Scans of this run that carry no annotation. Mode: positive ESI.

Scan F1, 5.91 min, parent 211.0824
94.0325 (7)  98.0214 (10)  99.0286 (4)  131.0319 (4)  138.0885 (5)  153.0106 (10)  154.0280 (4)  183.0805 (7)  211.0832 (100)

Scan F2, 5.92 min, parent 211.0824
84.0099 (4)  86.0603 (6)  98.0270 (3)  114.0535 (2)  125.0228 (2)  138.0786 (3)  140.9036 (5)  154.0181 (2)  169.0485 (4)  169.8662 (4)
184.0963 (2)  186.9351 (3)  187.0695 (5)  190.0297 (4)  211.0832 (100)

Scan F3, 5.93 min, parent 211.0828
84.9260 (2)  86.0628 (6)  86.0755 (5)  125.0551 (5)  130.9592 (3)  138.0887 (5)  142.9561 (5)  154.0251 (3)  155.1100 (10)  169.0885 (5)
183.0521 (5)  184.0979 (3)  211.0833 (100)

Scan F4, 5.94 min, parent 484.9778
99.0100 (3)  168.9779 (1)  179.0559 (2)  182.9737 (2)  192.9263 (1)  206.9934 (2)  224.9700 (2)  226.9738 (3)  264.9432 (2)  278.9089 (2)
281.9725 (2)  283.9326 (2)  289.7889 (2)  293.9814 (1)  296.9910 (2)  298.0031 (3)  307.8907 (2)  315.1463 (2)  352.3997 (2)  358.6882 (2)
366.9576 (2)  381.0249 (2)  454.8213 (2)  484.9758 (100)

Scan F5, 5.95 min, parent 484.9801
80.9181 (4)  129.0618 (8)  167.9440 (4)  190.9564 (4)  224.9816 (5)  225.9590 (3)  226.9618 (3)  227.9527 (5)  231.0141 (3)  239.9346 (3)
270.9201 (6)  286.0625 (6)  289.1365 (4)  298.9916 (5)  313.1866 (5)  314.1072 (5)  317.1187 (4)  326.9796 (4)  354.8605 (3)  357.9691 (6)
366.8078 (5)  374.7657 (3)  412.6699 (4)  432.8097 (4)  436.6663 (3)  439.1461 (4)  461.0174 (6)  484.9761 (100)

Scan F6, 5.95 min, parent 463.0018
80.9268 (10)  151.9772 (7)  166.0048 (8)  167.0066 (11)  186.9296 (9)  189.9322 (9)  206.9819 (8)  208.9540 (13)  209.9498 (16)  223.0016 (36)
224.9795 (100)  225.9776 (35)  226.9684 (19)  226.9989 (8)  227.9519 (9)  264.9475 (11)  267.0362 (8)  267.9264 (12)  268.8615 (8)  268.9265 (8)
280.9769 (11)  283.9589 (12)  284.9267 (9)  297.0031 (14)  298.8723 (9)  298.9748 (61)  354.9659 (11)  405.1542 (9)

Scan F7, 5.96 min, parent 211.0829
86.0284 (6)  86.0703 (8)  98.0273 (4)  114.0512 (9)  122.0560 (6)  143.9515 (7)  154.0269 (11)  155.1074 (7)  157.0766 (4)  167.0997 (4)
183.0907 (11)  194.0251 (7)  194.0631 (6)  211.0832 (100)

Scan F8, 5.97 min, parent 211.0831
81.9882 (5)  82.9141 (5)  86.0680 (10)  98.0237 (8)  109.8915 (4)  127.0441 (4)  138.0824 (4)  143.8792 (5)  149.8992 (4)  155.0366 (4)
155.1186 (5)  180.0776 (3)  183.0858 (5)  193.0247 (5)  211.0825 (100)

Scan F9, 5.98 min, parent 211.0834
85.0711 (5)  86.0659 (16)  87.0628 (5)  103.0199 (3)  114.0560 (7)  138.0828 (4)  153.9258 (4)  154.0257 (8)  155.0333 (4)  171.0598 (5)
183.0935 (4)  184.0971 (3)  186.9284 (4)  194.0628 (3)  211.0837 (100)

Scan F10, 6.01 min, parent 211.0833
84.9238 (3)  86.0285 (5)  86.0649 (13)  98.0291 (11)  114.0556 (5)  117.9204 (4)  127.0454 (5)  130.9464 (6)  145.0438 (8)  153.1198 (4)
166.0816 (7)  183.0948 (7)  185.0971 (6)  190.8852 (6)  194.0606 (4)  208.0788 (6)  209.0695 (6)  211.0852 (100)

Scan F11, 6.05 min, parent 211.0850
86.0660 (6)  87.0673 (10)  98.0268 (8)  114.0549 (4)  138.0271 (4)  138.0871 (3)  143.9545 (5)  153.0048 (2)  154.0306 (4)  155.0049 (5)
155.1104 (5)  166.0330 (3)  169.0461 (3)  175.0687 (3)  183.0948 (6)  184.1033 (2)  186.9828 (4)  211.0853 (100)

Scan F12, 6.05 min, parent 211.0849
86.0619 (9)  98.0022 (6)  98.0285 (3)  134.0210 (4)  138.0855 (11)  184.1018 (3)  188.0794 (4)  211.0839 (100)

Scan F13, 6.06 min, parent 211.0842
86.0660 (12)  137.0293 (3)  154.0302 (3)  171.0638 (3)  183.0961 (6)  185.1172 (2)  186.9347 (3)  188.9624 (3)  196.0634 (3)  203.0792 (3)
211.0854 (100)

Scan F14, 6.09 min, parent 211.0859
86.0650 (16)  98.0257 (7)  114.0568 (8)  154.0238 (4)  155.8880 (5)  167.1085 (6)  171.0585 (7)  183.0973 (6)  186.9482 (7)  192.0451 (6)
194.0546 (9)  211.0849 (100)

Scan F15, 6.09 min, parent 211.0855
80.9259 (4)  83.9489 (4)  86.0641 (19)  98.0280 (2)  106.0315 (3)  114.0534 (2)  137.0285 (3)  138.0806 (3)  148.8957 (3)  151.9705 (2)
153.0194 (2)  154.0282 (7)  166.0775 (3)  170.1036 (4)  175.9367 (3)  181.1100 (3)  183.0975 (6)  184.0985 (3)  187.0634 (5)  188.9120 (3)
197.0439 (3)  211.0858 (100)

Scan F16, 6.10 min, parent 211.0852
86.0655 (23)  97.0481 (6)  98.0381 (4)  99.0306 (4)  111.0878 (7)  138.0869 (8)  146.9545 (5)  149.8935 (3)  183.1081 (5)  193.0617 (3)
211.0869 (100)

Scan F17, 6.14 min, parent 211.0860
80.9297 (5)  86.0639 (20)  97.0708 (6)  125.0257 (9)  154.0267 (13)  154.8942 (5)  182.0514 (6)  211.0866 (100)

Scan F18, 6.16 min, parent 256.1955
81.0389 (9)  85.0721 (10)  88.0497 (10)  107.0488 (8)  114.9205 (10)  117.9532 (7)  128.9404 (7)  138.8936 (9)  176.9770 (13)  180.0353 (8)
186.1324 (12)  190.8621 (8)  198.9198 (5)  210.8442 (4)  233.7997 (10)  256.1936 (100)

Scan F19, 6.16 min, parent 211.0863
86.0647 (6)  88.9111 (7)  96.9953 (6)  98.0266 (12)  127.0484 (7)  129.9931 (10)  166.0624 (8)  185.1099 (8)  193.0790 (5)  209.2094 (6)
211.0895 (100)

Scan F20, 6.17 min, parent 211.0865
83.0550 (5)  86.0672 (22)  98.0200 (6)  123.0330 (2)  141.0604 (7)  143.1055 (4)  152.1008 (4)  154.0295 (10)  183.0925 (10)  185.0114 (4)
190.8717 (4)  211.0859 (100)

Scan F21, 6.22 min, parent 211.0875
86.0659 (15)  109.0693 (5)  150.9999 (6)  154.0334 (7)  174.9599 (5)  183.0882 (5)  194.0692 (6)  211.0875 (100)

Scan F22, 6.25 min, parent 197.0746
74.9057 (11)  80.9185 (5)  98.0322 (9)  120.0451 (5)  150.0643 (3)  151.9352 (7)  169.0888 (4)  171.0431 (3)  173.9283 (5)  174.9418 (6)
197.0751 (100)

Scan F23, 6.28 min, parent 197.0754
80.9189 (11)  98.0295 (6)  99.0233 (6)  120.0419 (7)  124.0712 (3)  131.9105 (8)  136.8903 (7)  141.1032 (5)  150.0284 (5)  154.9276 (4)
155.9256 (5)  169.0855 (7)  172.9066 (6)  180.0465 (9)  190.8967 (5)  197.0754 (100)

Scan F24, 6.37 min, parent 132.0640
86.0302 (9)  86.0684 (100)  87.9755 (21)  96.9790 (12)  115.9337 (7)  132.0632 (40)

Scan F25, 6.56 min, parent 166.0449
118.0308 (6)  120.0234 (5)  120.0481 (100)  121.0431 (6)  121.9206 (4)  139.0546 (7)  139.0777 (11)  148.0017 (6)  149.0128 (12)  161.9746 (6)
166.0424 (32)

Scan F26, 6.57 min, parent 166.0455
84.9096 (8)  84.9322 (6)  107.0147 (7)  109.0423 (3)  120.0477 (100)  135.9207 (4)  139.0466 (10)  139.0856 (3)  143.9083 (9)  149.0185 (7)
166.0473 (41)

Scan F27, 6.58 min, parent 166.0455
79.0303 (9)  84.9380 (9)  120.0459 (100)  121.0508 (23)  123.0601 (7)  125.9375 (9)  131.0146 (15)  154.9810 (9)  166.0463 (36)

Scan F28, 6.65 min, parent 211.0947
86.0682 (18)  86.8942 (11)  87.0733 (11)  138.0938 (10)  154.0318 (8)  194.0771 (6)  194.1384 (14)  211.0936 (100)

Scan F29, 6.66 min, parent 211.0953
86.0716 (12)  87.0736 (7)  97.0593 (6)  98.0348 (4)  154.0323 (10)  155.1229 (6)  181.0579 (5)  183.1054 (6)  185.1209 (5)  194.0596 (8)
211.0949 (100)

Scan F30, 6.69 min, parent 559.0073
152.9562 (1)  160.9641 (2)  183.0581 (1)  189.0616 (1)  224.0123 (3)  224.9917 (4)  226.9927 (2)  233.0687 (2)  241.0112 (1)  244.9969 (1)
248.9488 (1)  267.9489 (2)  284.7693 (2)  297.0312 (1)  299.0039 (2)  301.0003 (2)  332.9513 (1)  353.8850 (1)  355.9946 (2)  356.9868 (2)
372.0150 (2)  373.0168 (3)  374.0125 (1)  375.0040 (1)  390.1430 (1)  460.8986 (1)  475.2024 (1)  559.0084 (100)

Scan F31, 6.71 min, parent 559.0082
80.9207 (1)  121.0521 (1)  178.0254 (2)  190.9567 (1)  206.9733 (1)  217.0638 (1)  223.0139 (5)  224.0130 (3)  224.9924 (2)  243.9310 (1)
271.9204 (1)  279.0605 (2)  299.0177 (3)  300.9918 (1)  301.0106 (1)  301.1437 (4)  323.9391 (2)  347.1783 (1)  354.9633 (1)  355.9915 (2)
356.9868 (7)  360.8316 (2)  371.0145 (4)  373.0288 (2)  374.0243 (2)  534.8879 (2)  549.2753 (1)  559.0084 (100)

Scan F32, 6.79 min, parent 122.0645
88.9753 (8)  105.0418 (100)  106.0903 (8)  122.0652 (42)

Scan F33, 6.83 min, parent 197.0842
80.9159 (3)  98.0347 (6)  127.0003 (6)  136.9309 (4)  154.0544 (3)  166.0396 (8)  166.9462 (4)  169.0821 (4)  175.0655 (10)  181.0572 (7)
197.0836 (100)

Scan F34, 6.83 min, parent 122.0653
79.0275 (9)  103.0277 (5)  105.0423 (100)  106.0423 (12)  122.0649 (14)

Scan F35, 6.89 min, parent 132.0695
86.0717 (100)  87.0729 (5)  89.8784 (5)  106.9856 (8)  113.0280 (8)  114.1073 (9)  132.0682 (6)

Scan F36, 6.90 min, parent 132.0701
79.9702 (5)  86.0713 (100)  96.9812 (17)  110.9913 (10)  115.9303 (8)  132.0683 (35)

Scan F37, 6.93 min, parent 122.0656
97.9808 (12)  105.0426 (100)  106.0424 (5)  122.0685 (29)

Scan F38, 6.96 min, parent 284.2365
91.0267 (7)  102.0645 (13)  120.0488 (7)  129.0629 (5)  143.9458 (7)  156.0478 (8)  171.0767 (8)  200.1572 (6)  217.1192 (5)  230.8413 (5)
247.1839 (5)  251.8538 (9)  252.8610 (6)  279.8483 (13)  284.2379 (100)

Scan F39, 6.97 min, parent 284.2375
80.9236 (5)  88.0522 (10)  157.0961 (4)  158.1195 (5)  174.8634 (3)  184.8515 (4)  202.9748 (2)  208.7793 (2)  210.9493 (5)  228.0556 (4)
233.8461 (6)  240.2167 (3)  243.0874 (2)  244.0868 (4)  261.8430 (11)  282.2218 (4)  284.2366 (100)

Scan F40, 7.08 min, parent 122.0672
105.0434 (100)  106.0487 (18)  106.9858 (8)  118.9475 (4)  122.0658 (30)

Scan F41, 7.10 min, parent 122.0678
79.0335 (18)  97.9741 (6)  104.0205 (5)  105.0445 (100)  106.9901 (6)  122.0674 (31)

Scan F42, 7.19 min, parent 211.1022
98.0325 (19)  110.0354 (11)  114.0614 (8)  123.0276 (8)  124.0487 (10)  138.1003 (14)  139.0995 (9)  153.0323 (6)  154.0402 (7)  183.1122 (14)
211.1025 (100)

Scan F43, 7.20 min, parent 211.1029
86.0755 (15)  94.0561 (5)  100.0301 (4)  123.0523 (6)  153.9170 (2)  154.0343 (4)  168.0387 (3)  183.1118 (10)  193.0551 (8)  211.1020 (100)

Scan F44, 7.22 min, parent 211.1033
86.0725 (16)  121.0774 (9)  122.0583 (8)  138.0968 (8)  155.1202 (17)  183.1088 (16)  211.1058 (100)

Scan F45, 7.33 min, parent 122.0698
105.0450 (100)  105.1340 (5)  106.0461 (18)  106.9886 (21)  122.0660 (35)

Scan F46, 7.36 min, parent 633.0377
107.0561 (2)  202.9449 (2)  207.1046 (2)  214.9752 (2)  223.0170 (4)  225.0014 (8)  226.0009 (2)  226.9912 (2)  240.0478 (2)  267.0727 (2)
269.0887 (2)  281.0011 (2)  298.0278 (1)  299.0083 (4)  300.0102 (3)  301.0034 (1)  325.9351 (1)  357.0011 (6)  359.9723 (2)  372.2820 (1)
373.0531 (4)  374.0218 (2)  390.9283 (2)  432.0222 (2)  612.3660 (1)  631.3325 (2)  631.3619 (2)  633.0378 (100)

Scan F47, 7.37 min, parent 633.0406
75.0222 (1)  209.9704 (1)  224.0233 (1)  225.0024 (3)  225.9979 (3)  226.0298 (1)  226.9970 (2)  270.0720 (1)  280.9991 (2)  284.9693 (1)
290.9125 (1)  297.0172 (1)  298.0305 (1)  299.0291 (1)  300.0155 (2)  301.0077 (1)  355.0023 (2)  356.9977 (4)  358.9669 (1)  359.9571 (1)
360.9560 (1)  373.0253 (2)  374.0339 (2)  375.0320 (2)  379.7499 (1)  429.9868 (2)  447.0356 (1)  633.0393 (100)

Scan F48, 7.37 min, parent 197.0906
98.0361 (21)  124.0903 (4)  155.0412 (11)  169.1018 (11)  197.0921 (100)

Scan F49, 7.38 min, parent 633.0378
136.0331 (5)  149.0186 (7)  179.8794 (5)  191.9627 (5)  206.8403 (5)  206.9769 (5)  220.8119 (4)  223.0321 (5)  224.9995 (7)  226.9918 (15)
239.0543 (5)  244.9778 (7)  282.9928 (5)  286.9527 (5)  299.0372 (4)  302.7712 (4)  319.9984 (9)  357.0062 (9)  361.9448 (4)  369.7136 (6)
371.0448 (7)  372.0429 (4)  373.0413 (5)  424.8727 (4)  493.9060 (5)  524.3815 (5)  631.3365 (5)  633.0449 (100)

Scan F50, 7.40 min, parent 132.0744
86.0743 (100)  87.0824 (18)  92.9231 (9)  96.9877 (35)  97.9919 (20)  105.9902 (14)  108.9944 (10)  110.9953 (19)  115.9352 (12)  118.9970 (13)
132.0735 (22)

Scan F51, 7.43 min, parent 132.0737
86.0746 (100)  87.9302 (5)  96.9869 (33)  105.9907 (12)  108.9830 (11)  132.0763 (24)

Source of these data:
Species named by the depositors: Homo sapiens
Mass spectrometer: maXis
Sample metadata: medium: tryptic soy broth; method: C18 reverse phase, positive ESI, maXis Impact HD; material: culture supernatant; extract: SPE, 100% methanol elution; setting: aerobic; strain: Staphylococcus epidermidis NIHLM023
Project: HMP cultures full set
Accession: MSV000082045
